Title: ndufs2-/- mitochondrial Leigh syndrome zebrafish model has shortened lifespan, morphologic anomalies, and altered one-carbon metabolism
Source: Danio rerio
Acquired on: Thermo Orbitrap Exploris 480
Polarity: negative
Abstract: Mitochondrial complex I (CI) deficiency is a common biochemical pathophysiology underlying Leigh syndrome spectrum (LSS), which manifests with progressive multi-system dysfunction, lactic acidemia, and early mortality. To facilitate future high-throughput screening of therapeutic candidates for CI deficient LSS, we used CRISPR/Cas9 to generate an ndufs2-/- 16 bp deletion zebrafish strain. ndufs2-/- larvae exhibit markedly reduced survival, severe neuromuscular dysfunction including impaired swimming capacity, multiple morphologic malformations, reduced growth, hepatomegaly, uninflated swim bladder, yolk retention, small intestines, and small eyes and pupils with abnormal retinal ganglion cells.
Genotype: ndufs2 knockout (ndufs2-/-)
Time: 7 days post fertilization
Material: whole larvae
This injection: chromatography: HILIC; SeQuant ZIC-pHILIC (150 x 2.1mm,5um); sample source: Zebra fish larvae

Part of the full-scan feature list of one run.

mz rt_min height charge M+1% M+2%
347.040 8.92 1.7e7 1 12 1
89.025 8.92 6.7e6 - - -
308.006 8.92 3.0e6 - - -
117.020 8.95 4.8e7 1 5 1
147.030 8.95 6.6e6 1 5 -
130.088 8.97 3.1e6 - - -
229.012 8.97 2.4e6 1 5 -
96.970 9.00 1.0e8 1 0 1
194.947 9.00 5.7e7 1 0 2
176.936 9.00 3.5e7 - - -
292.924 9.00 6.6e6 - - -
216.929 9.00 2.8e6 - - -
426.023 9.02 9.9e6 1 10 2
414.847 9.02 6.2e6 1 4 3
96.970 9.04 8.9e7 1 0 -
283.265 9.04 1.3e7 - - -
220.884 9.04 3.8e6 - - -
130.088 9.09 3.4e6 - - -
145.015 9.11 1.3e7 - - -
101.025 9.11 6.7e6 - - -
191.020 9.14 2.9e6 - - -
145.015 9.19 2.7e7 1 6 1
259.023 9.19 1.8e7 1 7 2
357.000 9.19 2.8e6 1 7 4
133.015 9.21 3.9e6 - - -
291.084 9.21 3.0e6 1 10 -
130.088 9.23 3.2e6 - - -
116.072 9.23 2.4e6 - - -
289.034 9.26 1.3e7 1 7 2
133.015 9.31 2.8e8 1 0 1
163.025 9.31 9.5e6 1 6 1
308.993 9.33 6.2e6 1 17 7
305.033 9.33 3.1e6 1 9 -
133.015 9.35 2.9e8 1 0 1
134.018 9.35 1.2e7 - - -
425.082 9.35 2.5e6 1 15 10
284.268 9.35 2.4e6 - - -
275.022 9.38 3.8e7 1 9 2
115.004 9.38 2.2e7 1 4 1
308.993 9.38 1.2e7 1 9 3
